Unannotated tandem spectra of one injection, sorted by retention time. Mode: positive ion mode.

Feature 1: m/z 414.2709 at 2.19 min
118.840 [21]
122.060 [23]
132.099 [20]
133.088 [21]
136.059 [40]
156.079 [54]
162.042 [37]
177.113 [23]
204.148 [21]
228.135 [20]
253.072 [22]
281.098 [100]
282.104 [33]
283.174 [80]
284.173 [28]
311.059 [25]
332.226 [20]
365.073 [20]

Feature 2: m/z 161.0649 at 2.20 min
86.093 [11]
86.925 [4]
106.994 [8]
112.981 [12]
114.093 [11]
120.022 [15]
126.036 [16]
128.123 [6]
133.105 [12]
139.062 [18]
141.957 [19]
142.959 [11]
143.995 [22]
144.049 [11]
145.015 [10]
148.054 [16]
151.974 [9]
161.065 [100]

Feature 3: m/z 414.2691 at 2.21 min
86.099 [22]
89.055 [17]
136.063 [27]
140.062 [24]
162.043 [44]
164.920 [23]
206.115 [19]
225.106 [20]
240.124 [21]
281.095 [66]
282.102 [21]
282.126 [23]
283.112 [18]
283.178 [100]
285.109 [18]
327.137 [19]
331.216 [21]
397.378 [22]

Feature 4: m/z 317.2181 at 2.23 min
125.098 [22]
126.101 [31]
127.090 [28]
155.045 [28]
161.126 [31]
172.104 [23]
186.111 [31]
187.083 [22]
198.086 [28]
199.151 [34]
201.122 [26]
213.122 [35]
231.150 [28]
254.995 [23]
282.186 [23]
285.038 [24]
299.253 [26]
317.219 [100]

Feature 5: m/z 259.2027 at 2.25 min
144.958 [26]
147.069 [28]
156.138 [100]
158.190 [21]
185.079 [68]
188.083 [43]
198.081 [41]
205.123 [33]
212.079 [21]
231.002 [57]
235.078 [29]
238.780 [45]
250.929 [21]

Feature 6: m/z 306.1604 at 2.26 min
137.061 [100]
139.066 [31]
143.123 [37]
152.998 [43]
177.140 [17]
187.004 [43]
197.117 [39]
205.915 [5]
227.244 [38]
235.129 [44]
247.055 [41]
251.134 [25]
263.989 [15]
287.180 [46]
287.942 [41]
306.157 [76]

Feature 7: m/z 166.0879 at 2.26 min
84.957 [34]
96.961 [52]
106.023 [39]
107.057 [31]
120.081 [44]
124.087 [59]
125.070 [41]
138.100 [64]
139.080 [50]
139.127 [21]
143.990 [25]
151.008 [35]
151.096 [34]
166.088 [100]

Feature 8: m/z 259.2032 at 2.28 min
130.049 [27]
156.138 [100]
157.142 [16]
163.042 [19]
167.996 [23]
207.098 [21]
207.138 [27]
236.023 [26]
254.947 [15]

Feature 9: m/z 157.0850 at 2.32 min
95.051 [100]
95.082 [84]
96.081 [49]
98.988 [73]
100.045 [81]
115.969 [52]
135.945 [78]
137.999 [34]
157.086 [57]

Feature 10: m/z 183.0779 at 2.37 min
113.962 [19]
120.080 [12]
123.114 [12]
131.979 [10]
136.093 [9]
137.104 [9]
139.055 [12]
140.048 [7]
141.960 [8]
145.017 [9]
148.057 [8]
158.928 [9]
159.968 [9]
161.067 [19]
162.066 [8]
165.092 [8]
177.977 [8]
183.078 [100]

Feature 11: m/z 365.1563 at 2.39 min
83.057 [13]
115.042 [14]
129.103 [16]
166.089 [11]
167.067 [14]
167.105 [13]
177.108 [9]
201.210 [12]
207.052 [11]
243.097 [13]
272.090 [11]
305.159 [10]
306.964 [9]
308.997 [9]
358.031 [10]
363.163 [16]
363.192 [12]
365.156 [100]

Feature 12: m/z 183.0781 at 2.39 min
84.959 [17]
97.966 [15]
123.086 [19]
125.056 [12]
127.074 [12]
141.955 [14]
141.977 [12]
148.064 [14]
149.067 [18]
159.966 [20]
159.993 [16]
160.058 [20]
161.066 [33]
162.005 [16]
170.061 [10]
177.977 [10]
181.034 [15]
183.079 [100]

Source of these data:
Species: Homo sapiens
Acquired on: maXis
Treatment: common beauty products applied
Clinical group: healthy
Time: week 6
Method: C18 positive ESI, maXis Q-TOF
Material: skin swab, Armpit
Study: BP-Microbiome Skin samples 12 volunteers
Accession: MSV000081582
